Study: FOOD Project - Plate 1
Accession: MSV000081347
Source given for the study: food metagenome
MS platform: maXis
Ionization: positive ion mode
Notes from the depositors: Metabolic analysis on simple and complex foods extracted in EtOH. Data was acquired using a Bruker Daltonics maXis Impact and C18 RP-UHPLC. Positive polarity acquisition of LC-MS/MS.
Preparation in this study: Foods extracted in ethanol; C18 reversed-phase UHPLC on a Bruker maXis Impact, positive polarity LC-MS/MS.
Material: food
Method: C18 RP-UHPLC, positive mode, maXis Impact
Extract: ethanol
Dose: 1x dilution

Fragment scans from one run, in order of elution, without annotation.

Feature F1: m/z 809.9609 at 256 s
top at m/z 809.9615 169.1315 258.1053 681.4118 230.1107 681.9134.
high at m/z 197.1260 342.2343 801.4581 800.9560 240.0951 437.1981 338.1308 682.4151 211.1415 801.9585 212.1007.
mid at m/z 310.2089.

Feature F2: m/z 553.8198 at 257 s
top at m/z 193.0949 136.0739.
high at m/z 86.0953.
mid at m/z 221.0894 288.1993 401.2823 514.3649 258.1052 371.1879 194.0981 243.1308 271.1736 215.1365.
low at m/z 253.1633 529.3383 137.0770 197.1264 214.1521.

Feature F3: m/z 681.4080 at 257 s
top at m/z 169.1309.
high at m/z 197.1254 681.4091.
mid at m/z 342.2331 183.1463 70.0643 310.2077 211.1409 170.1339.
low at m/z 510.7955 198.1287 559.3207 367.2284 615.8625 616.3633 511.2969 559.8226 86.0949.

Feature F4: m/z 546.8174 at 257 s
top at m/z 197.1254 296.1924.
high at m/z 395.2592 116.0687 342.1759 169.1309 227.0996 226.1153 455.2581 492.3102.
mid at m/z 120.0788 86.0951 70.0643 245.1245 427.2636 195.1100 101.0693 295.1850.

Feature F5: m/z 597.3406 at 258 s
top at m/z 496.3051 397.2388 298.1718 116.0685.
high at m/z 342.1758 227.0995 226.1149 455.2581 86.0950.
mid at m/z 297.1836 497.3080 199.1043 593.3564 197.1252 296.1923 226.1516 583.3138 101.0691.

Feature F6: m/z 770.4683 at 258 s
top at m/z 473.2687.
high at m/z 474.2717.
mid at m/z 376.2173.
low at m/z 199.1410 770.4695 572.3354 475.2741 245.1246 342.1759 171.1465 279.1664 360.1864 377.2205 197.1254 298.2079 395.2591 217.1301 573.3380.

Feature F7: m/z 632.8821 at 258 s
top at m/z 461.2634 86.0952 231.1674.
high at m/z 183.1454 461.7657 211.1401 70.0643 398.7385 136.0742.
mid at m/z 517.8040 404.7220 229.1503 412.7353 376.2119 447.2622 462.2640 405.2205 503.8073.

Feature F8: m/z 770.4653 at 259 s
top at m/z 473.2666.
mid at m/z 474.2696 376.2156.
low at m/z 199.1402 770.4664 572.3327 245.1235 475.2724 279.1648 342.1743 171.1459 360.1844 197.1247 377.2187 395.2575 217.1292 298.2064 120.0780.

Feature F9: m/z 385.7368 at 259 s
top at m/z 199.1400 120.0781 171.1458.
mid at m/z 70.0643 197.1249 298.2068 72.0797 169.1296 217.1295 86.0948 195.1091 132.0993 296.1913 126.0524 200.1438 167.1145.
low at m/z 280.1963 279.1659.

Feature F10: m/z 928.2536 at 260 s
top at m/z 227.0983 491.2405.
high at m/z 326.1648 735.3561.
mid at m/z 199.1040 265.1497 492.2439 471.2142 690.3925 806.3931 690.8949 217.1295 646.8765 245.1237 736.3595 298.1700 853.4752 561.8250.

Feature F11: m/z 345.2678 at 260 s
top at m/z 84.0791 130.0837.
high at m/z 327.2579.
mid at m/z 147.1103 264.2265.
low at m/z 163.1455 129.0984 121.0983 328.2592 85.0825 107.0818 83.0851 95.0831 97.0622 93.0688 282.2355 131.0870 97.0988.

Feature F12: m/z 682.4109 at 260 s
top at m/z 185.1608 231.1651.
high at m/z 510.7920 86.0945 183.1452 169.1297 213.1552 511.2939 211.1394.
mid at m/z 404.7186 197.1242 567.3327 70.0639 441.2973 461.2589 462.2659 567.8345 405.2198.
